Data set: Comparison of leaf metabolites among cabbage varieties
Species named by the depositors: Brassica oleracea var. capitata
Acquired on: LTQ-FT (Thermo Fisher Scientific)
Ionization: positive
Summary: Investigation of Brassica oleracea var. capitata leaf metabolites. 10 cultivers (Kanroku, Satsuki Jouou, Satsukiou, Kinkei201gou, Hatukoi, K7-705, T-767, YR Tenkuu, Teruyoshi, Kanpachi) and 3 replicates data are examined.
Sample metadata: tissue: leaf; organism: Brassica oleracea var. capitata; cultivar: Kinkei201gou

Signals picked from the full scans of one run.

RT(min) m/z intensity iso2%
53.33 377.041 1.3e5 -
53.39 724.492 7.3e4 -
53.41 378.035 6.8e5 -
53.49 377.042 1.2e5 -
53.52 378.035 7.0e5 -
53.52 235.180 6.0e5 -
53.71 599.409 3.3e5 9
53.74 380.032 1.9e5 -
53.93 235.180 5.9e5 -
53.99 378.035 6.4e5 -
54.04 377.041 1.2e5 -
54.21 380.032 1.8e5 -
54.24 236.184 1.4e5 -
54.24 766.548 1.1e5 -
54.27 377.041 1.1e5 -
54.38 377.041 1.2e5 -
54.41 235.180 6.0e5 -
54.41 282.279 9.1e4 -
54.41 379.038 8.8e4 -
54.52 926.585 7.9e4 21
54.55 236.184 1.3e5 -
54.58 380.032 1.8e5 -
54.63 235.180 6.0e5 -
54.93 378.035 6.1e5 -
54.93 236.184 1.3e5 -
55.07 376.038 1.6e6 88
55.07 235.180 7.8e5 -
55.07 540.612 5.5e5 -
55.07 1101.698 4.3e5 -
55.07 376.034 2.6e5 -
55.07 609.302 9.6e4 -
55.07 625.276 8.6e4 -
55.07 381.035 8.4e4 -
55.07 551.853 7.5e4 -
55.10 810.374 1.7e5 -
55.10 609.269 1.5e5 -
55.10 810.399 1.5e5 -
55.12 235.180 7.3e5 -
55.12 609.257 2.9e5 -
55.12 376.043 1.3e5 -
55.15 609.280 2.5e6 6
55.15 810.416 1.0e6 -
55.15 308.001 6.3e5 -
55.15 551.352 1.1e5 -
55.15 378.042 1.1e5 -
55.15 818.916 9.2e4 -
55.15 810.938 6.7e4 -
55.23 235.181 4.6e5 -
55.23 309.004 1.1e5 11
55.26 307.998 1.5e5 -
55.31 236.184 7.3e4 -
55.33 311.995 2.0e5 -
55.33 311.001 1.1e5 -
55.54 376.039 1.3e5 -
55.54 267.951 9.1e4 -
55.62 308.001 1.2e6 -
55.62 235.181 4.7e5 -
55.62 311.995 3.2e5 8
55.62 376.038 2.1e5 -
55.62 609.293 2.1e5 -
55.62 378.036 1.9e5 -
55.62 309.004 1.8e5 -
55.62 311.001 1.7e5 -
55.62 818.414 1.3e5 -
55.62 810.438 9.6e4 -
55.62 609.238 9.4e4 -
55.62 265.954 9.3e4 -
55.62 810.339 7.1e4 -
55.85 235.180 3.0e5 -
55.90 235.179 6.4e4 -
56.01 236.184 7.1e4 -
56.03 308.002 4.9e5 7
56.03 376.040 7.9e4 -
56.08 235.181 3.2e5 -
56.08 811.921 1.3e5 -
56.08 378.036 1.2e5 -
56.08 540.612 1.0e5 -
56.21 235.180 3.4e5 -
56.21 540.612 1.1e5 -
56.21 818.414 1.0e5 -
56.21 265.954 9.0e4 -
56.21 1361.263 7.7e4 -
56.26 308.001 8.8e5 13
56.29 311.001 9.4e4 -
56.32 235.180 2.9e5 -
56.32 810.399 1.7e5 -
56.32 810.875 1.3e5 -
56.32 609.269 1.3e5 -
56.32 307.994 9.7e4 -
56.50 376.038 1.6e5 -
56.50 311.001 1.2e5 -
56.50 267.951 8.6e4 -
56.52 308.001 9.4e5 -
56.52 378.035 1.4e5 -
56.52 540.612 1.2e5 -
56.52 810.939 7.5e4 -
56.65 235.179 8.1e4 -
56.78 308.002 3.8e5 -
56.89 378.035 8.4e4 -
